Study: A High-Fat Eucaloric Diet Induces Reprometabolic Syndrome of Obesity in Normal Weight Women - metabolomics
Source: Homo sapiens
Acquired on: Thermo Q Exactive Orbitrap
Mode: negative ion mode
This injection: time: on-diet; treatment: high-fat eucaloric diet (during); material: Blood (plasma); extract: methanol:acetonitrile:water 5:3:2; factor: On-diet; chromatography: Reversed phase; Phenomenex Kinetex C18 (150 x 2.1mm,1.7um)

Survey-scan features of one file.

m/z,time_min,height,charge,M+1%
210.914,1.76,1.0e5,-,-
204.913,1.76,6.7e4,-,-
239.129,1.76,5.3e4,-,-
112.050,1.76,4.8e4,-,-
257.925,1.76,4.0e4,-,-
156.004,1.76,3.9e4,-,-
174.067,1.76,3.3e4,-,-
269.140,1.76,3.1e4,-,-
214.073,1.76,2.9e4,-,-
96.976,1.77,1.6e5,-,-
159.113,1.77,1.6e5,-,-
173.957,1.77,1.6e5,-,-
141.091,1.77,1.4e5,-,-
241.092,1.77,7.8e4,-,-
160.051,1.77,7.7e4,-,-
240.161,1.77,7.3e4,-,-
237.062,1.77,7.0e4,-,-
104.024,1.77,6.8e4,-,-
183.138,1.77,4.8e4,-,-
177.967,1.77,4.5e4,-,-
197.118,1.77,4.3e4,-,-
162.019,1.77,4.0e4,-,-
92.032,1.77,3.8e4,-,-
189.058,1.77,3.7e4,-,-
249.080,1.77,3.7e4,-,-
204.970,1.77,3.6e4,-,-
79.029,1.77,3.5e4,-,-
142.982,1.77,3.5e4,-,-
169.123,1.77,3.2e4,-,-
298.943,1.77,2.3e5,-,-
155.143,1.77,1.7e5,-,-
413.201,1.77,1.7e5,-,-
511.292,1.77,9.0e4,-,-
464.302,1.77,8.3e4,-,-
253.057,1.77,6.2e4,-,-
465.250,1.77,6.0e4,-,-
164.964,1.77,4.7e4,-,-
142.065,1.78,2.7e5,-,-
245.130,1.78,2.0e5,-,-
275.169,1.78,1.0e5,-,-
437.055,1.78,8.6e4,-,-
244.908,1.78,7.8e4,-,-
246.905,1.78,6.9e4,-,-
158.126,1.78,5.4e4,-,-
251.096,1.78,4.4e4,-,-
244.971,1.78,3.9e4,-,-
250.906,1.78,2.8e4,-,-
165.091,1.79,2.7e5,-,-
199.133,1.79,2.6e5,1,11
100.984,1.79,1.7e5,-,-
240.945,1.79,1.4e5,-,-
283.192,1.79,9.3e4,-,-
257.176,1.79,7.7e4,-,-
125.071,1.79,7.5e4,-,-
333.211,1.79,6.7e4,-,-
232.979,1.79,6.5e4,-,-
235.046,1.79,6.4e4,-,-
96.968,1.79,5.7e4,-,-
152.938,1.79,5.4e4,-,-
171.077,1.79,4.5e4,-,-
200.104,1.79,3.9e4,-,-
227.041,1.79,3.2e5,-,-
76.969,1.79,3.0e5,-,-
507.224,1.79,2.1e5,1,24
95.979,1.79,2.1e5,-,-
253.108,1.79,2.0e5,2,27
167.019,1.79,1.8e5,-,-
169.159,1.79,1.8e5,-,-
215.165,1.79,1.6e5,-,-
218.950,1.79,1.6e5,-,-
184.949,1.79,1.5e5,-,-
362.970,1.79,1.4e5,-,-
213.025,1.79,1.2e5,-,-
289.184,1.79,1.1e5,-,-
194.940,1.79,1.1e5,-,-
254.961,1.79,1.1e5,-,-
148.039,1.79,1.0e5,-,-
495.297,1.79,9.9e4,-,-
156.954,1.79,9.7e4,-,-
178.902,1.79,7.3e4,-,-
294.620,1.79,7.3e4,-,-
230.955,1.79,6.3e4,-,-
197.154,1.79,5.7e4,-,-
232.925,1.79,5.6e4,-,-
348.001,1.79,5.6e4,-,-
232.966,1.79,5.3e4,-,-
123.979,1.79,5.1e4,-,-
198.965,1.79,5.0e4,-,-
194.876,1.79,4.4e4,-,-
241.996,1.79,4.1e4,-,-
313.079,1.79,3.9e4,-,-
255.073,1.79,3.7e4,-,-
279.128,1.79,3.6e4,-,-
195.086,1.79,3.2e4,-,-
256.927,1.79,3.1e4,-,-
213.149,1.80,2.2e5,-,-
269.132,1.80,1.3e5,-,-
282.208,1.80,1.2e5,-,-
347.226,1.80,7.3e4,-,-
249.153,1.80,6.6e4,-,-
132.044,1.80,6.4e4,-,-
211.134,1.80,3.9e4,-,-
188.939,1.80,3.7e4,-,-
117.018,1.80,3.2e4,-,-
228.040,1.80,2.9e4,-,-
299.187,1.80,2.7e4,-,-
395.190,1.80,1.7e5,-,-
159.084,1.80,1.5e5,-,-
183.175,1.80,1.3e5,-,-
156.920,1.80,1.2e5,-,-
221.085,1.80,9.4e4,-,-
219.088,1.80,6.1e4,-,-
211.170,1.80,5.2e4,-,-
255.160,1.80,5.1e4,-,-
96.983,1.80,4.1e4,-,-
269.176,1.80,3.0e4,-,-
345.229,1.80,3.0e4,-,-
448.307,1.81,3.6e5,1,34
157.068,1.81,3.6e5,1,14
89.023,1.81,3.3e5,-,-
87.007,1.81,2.9e5,-,-
235.101,1.81,2.5e5,-,-
152.977,1.81,2.2e5,-,-
227.165,1.81,1.8e5,-,-
447.135,1.81,1.6e5,-,-
229.181,1.81,1.5e5,-,-
138.909,1.81,1.3e5,-,-
93.000,1.81,1.3e5,-,-
156.000,1.81,1.2e5,-,-
197.191,1.81,1.1e5,-,-
161.063,1.81,1.1e5,-,-
190.954,1.81,1.1e5,-,-
127.039,1.81,9.7e4,-,-
303.200,1.81,9.0e4,-,-
206.897,1.81,8.0e4,-,-
156.998,1.81,7.5e4,-,-
163.967,1.81,7.1e4,-,-
116.961,1.81,6.9e4,-,-
343.995,1.81,6.3e4,-,-
178.962,1.81,5.7e4,-,-
92.973,1.81,4.8e4,-,-
150.961,1.81,4.4e4,-,-
225.186,1.81,4.4e4,-,-
277.145,1.81,4.2e4,-,-
285.208,1.81,3.9e4,-,-
219.106,1.81,3.9e4,-,-
412.967,1.82,1.5e5,-,-
241.181,1.82,1.1e5,-,-
183.067,1.82,3.8e4,-,-
193.090,1.82,3.6e4,-,-
196.947,1.82,3.4e4,-,-
129.054,1.83,2.7e5,-,-
177.095,1.83,2.7e5,-,-
118.917,1.83,1.7e5,-,-
217.062,1.83,1.5e5,-,-
241.057,1.83,1.5e5,-,-
243.197,1.83,1.1e5,-,-
216.853,1.83,1.1e5,-,-
277.034,1.83,9.9e4,-,-
190.050,1.83,8.2e4,-,-
343.063,1.83,6.6e4,-,-
211.206,1.83,6.4e4,-,-
185.082,1.83,6.4e4,-,-
256.847,1.83,5.8e4,-,-
159.102,1.83,4.8e4,-,-
176.082,1.83,4.6e4,-,-
114.055,1.83,3.9e4,-,-
220.913,1.83,3.2e4,-,-
237.116,1.83,1.6e5,-,-
103.039,1.83,8.4e4,-,-
198.078,1.83,5.9e4,-,-
116.079,1.83,5.1e4,-,-
161.082,1.83,4.9e4,-,-
153.066,1.83,3.6e4,-,-
195.905,1.84,1.7e5,-,-
192.911,1.84,7.2e4,-,-
291.110,1.84,2.2e5,-,-
163.079,1.84,1.6e5,-,-
100.039,1.84,1.6e5,-,-
434.991,1.84,1.2e5,-,-
209.085,1.84,8.4e4,-,-
416.981,1.84,7.9e4,-,-
272.884,1.84,7.6e4,-,-
225.223,1.84,7.5e4,-,-
263.056,1.84,7.3e4,-,-
118.029,1.84,6.9e4,-,-
397.022,1.84,6.2e4,-,-
108.044,1.84,5.2e4,-,-
317.216,1.84,4.8e4,-,-
136.890,1.85,2.3e5,-,-
323.039,1.85,2.0e5,-,-
353.032,1.85,1.7e5,-,-
380.051,1.85,1.1e5,-,-
378.996,1.85,9.9e4,-,-
255.196,1.85,9.1e4,-,-
297.037,1.85,7.9e4,-,-
257.212,1.85,7.3e4,-,-
241.217,1.85,5.6e4,-,-
211.025,1.85,5.2e4,-,-
167.071,1.85,5.2e4,-,-
137.023,1.85,5.0e4,-,-
337.001,1.85,4.9e4,-,-
116.971,1.85,4.4e4,-,-
359.011,1.85,3.0e5,-,-
321.027,1.85,3.0e5,1,24
357.156,1.85,1.7e5,-,-
343.140,1.85,1.6e5,-,-
436.989,1.85,1.5e5,-,-
155.082,1.85,9.8e4,-,-
98.043,1.85,7.2e4,-,-
198.931,1.85,7.0e4,-,-
99.007,1.85,5.5e4,-,-
80.024,1.85,5.4e4,-,-
116.922,1.85,5.4e4,-,-
397.076,1.85,5.1e4,-,-
313.239,1.85,4.6e4,-,-
381.048,1.86,3.5e5,1,22
152.967,1.86,3.4e5,-,-
135.970,1.86,3.3e5,-,-
115.039,1.86,3.3e5,-,-
297.135,1.86,3.1e5,-,-
223.101,1.86,3.0e5,-,-
87.044,1.86,2.6e5,-,-
215.165,1.86,2.4e5,-,-
367.087,1.86,2.2e5,-,-
375.053,1.86,2.1e5,-,-
174.055,1.86,1.7e5,-,-
180.972,1.86,1.7e5,-,-
353.071,1.86,1.7e5,-,-
162.019,1.86,1.5e5,-,-
383.007,1.86,1.4e5,-,-
269.212,1.86,1.4e5,-,-
329.047,1.86,1.4e5,-,-
185.154,1.86,1.3e5,-,-
389.069,1.86,1.2e5,-,-
85.028,1.86,1.1e5,-,-
116.931,1.86,1.1e5,-,-
142.050,1.86,1.1e5,-,-
435.020,1.86,1.1e5,-,-
282.084,1.86,1.1e5,-,-
482.262,1.86,1.0e5,-,-
196.901,1.86,1.0e5,-,-
263.132,1.86,8.6e4,-,-
117.054,1.86,8.3e4,-,-
441.015,1.86,8.2e4,-,-
262.059,1.86,7.8e4,-,-
445.010,1.86,6.9e4,-,-
489.148,1.86,6.8e4,-,-
383.061,1.86,6.8e4,-,-
141.055,1.86,6.6e4,-,-
355.029,1.86,6.5e4,-,-
289.084,1.86,6.3e4,-,-
122.974,1.86,5.3e4,-,-
92.973,1.86,5.3e4,-,-
303.038,1.86,4.9e4,-,-
107.037,1.86,4.9e4,-,-
303.092,1.86,4.6e4,-,-
77.968,1.86,4.2e4,-,-
281.089,1.87,3.6e5,-,-
425.131,1.87,2.4e5,-,-
72.008,1.87,2.2e5,-,-
71.012,1.87,2.1e5,-,-
357.014,1.87,2.0e5,-,-
134.957,1.87,1.9e5,-,-
381.103,1.87,1.9e5,-,-
101.023,1.87,1.8e5,-,-
521.119,1.87,1.8e5,1,29
74.775,1.87,1.4e5,-,-
71.271,1.87,1.3e5,-,-
595.495,1.87,1.1e5,-,-
423.028,1.87,8.3e4,-,-
369.045,1.87,8.2e4,-,-
132.922,1.87,6.8e4,-,-
449.035,1.87,6.8e4,-,-
99.044,1.87,6.2e4,-,-
73.028,1.87,3.4e5,-,-
276.054,1.87,2.6e5,-,-
222.066,1.87,2.3e5,-,-
505.233,1.87,2.0e5,-,-
243.072,1.87,1.3e5,-,-
537.239,1.87,1.0e5,-,-
304.071,1.87,6.6e4,-,-
360.012,1.87,6.5e4,-,-
389.237,1.87,6.4e4,-,-
289.077,1.87,6.2e4,-,-
65.141,1.87,6.2e4,-,-
131.070,1.87,6.0e4,-,-
125.023,1.87,4.7e4,-,-
450.994,1.87,3.5e4,-,-
219.041,1.88,1.3e5,-,-
517.269,1.88,9.3e4,-,-
337.055,1.88,8.8e4,-,-
161.045,1.88,6.2e4,-,-
249.116,1.88,5.9e4,-,-
172.062,1.88,5.4e4,-,-
242.079,1.88,3.8e5,-,-
76.967,1.88,2.4e5,-,-
134.957,1.88,1.9e5,-,-
324.094,1.88,1.3e5,-,-
223.046,1.88,1.0e5,-,-
303.073,1.88,9.0e4,-,-
426.133,1.88,8.7e4,-,-
243.078,1.88,8.6e4,-,-
734.412,1.88,7.2e4,-,-
66.643,1.88,6.7e4,-,-
269.070,1.88,5.8e4,-,-
122.023,1.88,5.5e4,-,-
136.936,1.88,3.9e4,-,-
128.034,1.89,2.8e5,-,-
248.080,1.89,2.6e5,2,31
288.084,1.89,2.3e5,-,-
275.169,1.89,2.1e5,-,-
99.924,1.89,1.6e5,-,-
321.175,1.89,1.4e5,-,-
583.382,1.89,1.4e5,-,-
780.416,1.89,1.3e5,1,46
619.290,1.89,9.3e4,-,-
112.039,1.89,9.3e4,-,-
127.075,1.89,6.6e4,-,-
524.300,1.89,4.4e4,-,-
101.059,1.89,3.2e5,-,-
551.254,1.89,1.9e5,-,-
182.988,1.89,1.7e5,-,-
135.044,1.89,1.2e5,-,-
794.432,1.89,9.0e4,-,-
105.018,1.89,8.4e4,-,-
378.242,1.89,7.2e4,-,-
315.182,1.89,7.2e4,-,-
136.990,1.89,6.8e4,-,-
254.151,1.89,6.6e4,-,-
323.170,1.89,6.1e4,-,-
297.066,1.90,2.5e5,-,-
211.046,1.90,1.8e5,-,-
74.989,1.90,7.9e4,-,-
134.024,1.90,3.6e5,-,-
291.200,1.90,3.6e5,1,23
166.040,1.90,1.6e5,-,-
299.259,1.90,9.2e4,-,-
183.012,1.90,6.6e4,-,-
254.961,1.90,5.1e4,-,-
261.026,1.90,5.0e4,-,-
435.203,1.91,3.1e5,-,-
243.160,1.91,2.1e5,-,-
421.188,1.91,1.9e5,-,-
271.229,1.91,1.4e5,-,-
569.366,1.91,1.1e5,-,-
135.894,1.91,1.0e5,-,-
169.086,1.91,7.6e4,-,-
789.549,1.91,5.5e4,-,-
329.234,1.91,5.0e4,-,-
262.976,1.91,4.1e4,-,-
115.919,1.91,1.6e5,-,-
111.044,1.91,6.2e4,-,-
567.351,1.91,6.2e4,-,-
218.963,1.91,5.5e4,-,-
116.078,1.91,5.2e4,-,-
112.986,1.91,4.1e4,-,-
255.088,1.91,4.0e4,-,-
452.279,1.92,2.2e5,-,-
480.310,1.92,1.4e5,-,-
223.028,1.92,9.8e4,-,-
241.039,1.92,8.2e4,-,-
174.954,1.92,6.4e4,-,-
255.160,1.92,5.7e4,-,-
184.949,1.92,4.9e4,-,-
222.134,1.92,3.8e4,-,-
172.040,1.93,2.7e5,-,-
397.227,1.93,1.9e5,-,-
608.319,1.93,1.9e5,-,-
305.161,1.93,6.9e4,-,-
329.197,1.93,5.4e4,-,-
409.237,1.93,5.2e4,-,-
217.025,1.93,4.8e4,-,-
100.932,1.93,3.4e5,-,-
138.019,1.93,2.9e5,-,-
253.093,1.93,2.2e5,-,-
305.216,1.93,1.4e5,-,-
323.190,1.93,1.3e5,-,-
136.039,1.93,9.5e4,-,-
221.131,1.93,8.1e4,-,-
441.253,1.93,7.1e4,-,-
155.070,1.93,6.7e4,-,-
393.172,1.93,5.5e4,-,-
291.145,1.93,5.1e4,-,-
287.150,1.93,4.4e4,-,-
157.068,1.93,4.3e4,-,-
449.130,1.93,4.2e4,-,-
313.115,1.94,2.8e5,-,-
144.922,1.94,1.9e5,-,-
156.066,1.94,1.2e5,-,-
720.898,1.94,1.1e5,-,-
612.262,1.94,9.2e4,-,-
229.181,1.94,8.4e4,-,-
224.121,1.94,6.8e4,-,-
251.113,1.94,5.4e4,-,-
530.302,1.94,5.0e4,-,-
232.979,1.94,4.7e4,-,-
108.005,1.94,4.3e4,-,-
161.913,1.94,4.2e4,-,-
786.530,1.94,2.4e5,1,47
